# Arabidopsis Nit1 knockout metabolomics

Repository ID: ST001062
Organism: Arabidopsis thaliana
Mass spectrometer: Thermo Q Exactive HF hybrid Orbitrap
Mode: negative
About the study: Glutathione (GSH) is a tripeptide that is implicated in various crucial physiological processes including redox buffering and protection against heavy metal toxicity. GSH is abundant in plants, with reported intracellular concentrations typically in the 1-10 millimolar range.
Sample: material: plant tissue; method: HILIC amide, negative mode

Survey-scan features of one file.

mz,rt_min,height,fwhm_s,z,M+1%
208.936,10.13,1.9e6,2,-,-
305.927,10.13,1.3e6,2,-,-
174.946,10.14,2.1e6,1,-,-
174.972,10.14,4.9e5,10,-,-
548.853,10.14,4.3e5,3,-,-
235.926,10.14,2.2e5,2,-,-
320.886,10.14,2.0e5,12,-,-
418.895,10.15,1.9e6,7,1,18
118.965,10.15,1.2e6,2,-,-
86.975,10.15,6.2e5,4,-,-
759.768,10.15,6.1e5,4,-,-
174.320,10.15,5.4e5,2,-,-
175.594,10.15,5.1e5,2,-,-
437.868,10.15,4.2e5,7,-,-
508.346,10.15,3.3e5,3,-,-
698.782,10.16,3.1e5,3,-,-
499.852,10.16,3.1e6,4,1,11
76.228,10.16,2.7e6,6,-,-
629.810,10.16,2.2e6,4,1,17
568.824,10.16,1.5e6,4,-,-
824.748,10.16,1.2e6,4,-,-
108.718,10.16,8.5e5,4,-,-
312.904,10.16,7.8e5,6,-,-
62.759,10.16,6.7e5,4,-,-
442.862,10.16,4.8e5,4,-,-
695.291,10.16,2.8e5,3,-,-
294.885,10.16,2.6e5,5,-,-
298.513,10.16,2.6e5,4,-,-
193.950,10.16,2.5e5,3,-,-
311.524,10.16,2.1e5,4,-,-
130.965,10.17,3.4e6,4,-,-
451.863,10.17,3.1e6,9,1,11
76.230,10.17,1.3e6,6,-,-
388.976,10.17,7.5e5,2,-,-
630.311,10.17,7.4e5,3,2,50
177.951,10.17,7.2e5,8,-,-
565.332,10.17,7.2e5,3,-,-
437.850,10.17,6.1e5,2,-,-
430.952,10.17,6.0e5,2,-,-
177.816,10.17,5.4e5,6,-,-
172.162,10.17,5.4e5,6,-,-
150.953,10.17,4.6e5,6,-,-
108.720,10.17,3.7e5,6,-,-
700.746,10.17,3.6e5,2,-,-
314.864,10.17,3.2e5,3,-,-
570.787,10.18,1.9e6,3,1,15
565.048,10.18,1.6e6,2,1,24
241.012,10.18,1.5e6,2,-,-
649.002,10.18,9.2e5,2,-,-
502.830,10.18,8.0e5,3,-,-
455.855,10.18,3.1e5,6,-,-
444.822,10.18,2.7e5,3,-,-
182.945,10.19,1.0e6,9,-,-
98.955,10.19,9.4e5,3,-,-
567.808,10.19,6.0e5,3,-,-
632.788,10.19,4.6e5,3,-,-
195.938,10.19,2.8e5,6,-,-
446.785,10.19,2.8e5,2,-,-
182.908,10.19,2.4e5,2,-,-
228.914,10.19,5.4e5,3,-,-
500.353,10.19,5.2e5,5,-,-
147.964,10.19,4.7e5,7,-,-
172.164,10.20,3.5e5,3,-,-
325.897,10.22,6.8e5,10,-,-
175.593,10.22,4.4e5,3,-,-
372.901,10.22,3.2e5,3,-,-
323.909,10.22,2.8e5,10,-,-
101.023,10.22,6.1e5,18,-,-
581.821,10.22,5.3e5,7,-,-
164.926,10.22,4.3e5,11,-,-
192.949,10.22,2.8e5,6,-,-
825.749,10.22,2.0e5,3,-,-
174.915,10.25,2.5e6,7,-,-
242.943,10.27,3.2e5,7,-,-
304.811,10.27,2.7e5,4,-,-
174.996,10.28,1.6e6,4,-,-
304.983,10.28,2.2e5,3,-,-
222.899,10.28,3.5e5,5,-,-
100.932,10.29,4.0e5,16,-,-
91.002,10.30,1.8e6,2,-,-
338.895,10.31,8.5e5,28,-,-
206.972,10.32,9.4e5,11,-,-
178.977,10.32,3.6e5,9,-,-
235.926,10.32,3.5e5,7,-,-
174.914,10.32,1.0e6,3,-,-
173.926,10.32,3.0e5,14,-,-
158.978,10.34,2.5e6,18,-,-
129.935,10.35,2.6e5,14,-,-
112.984,10.37,3.5e5,10,-,-
225.897,10.39,2.0e5,12,-,-
174.912,10.42,3.3e5,2,-,-
207.918,10.42,2.7e5,21,-,-
112.984,10.43,3.7e5,1,-,-
322.917,10.48,7.1e5,18,-,-
101.023,10.56,6.2e5,13,-,-
192.958,10.59,1.3e6,19,1,11
197.889,10.59,9.0e5,27,-,-
153.899,10.59,3.7e5,24,-,-
133.013,10.59,3.2e5,28,-,-
199.886,10.59,2.9e5,26,-,-
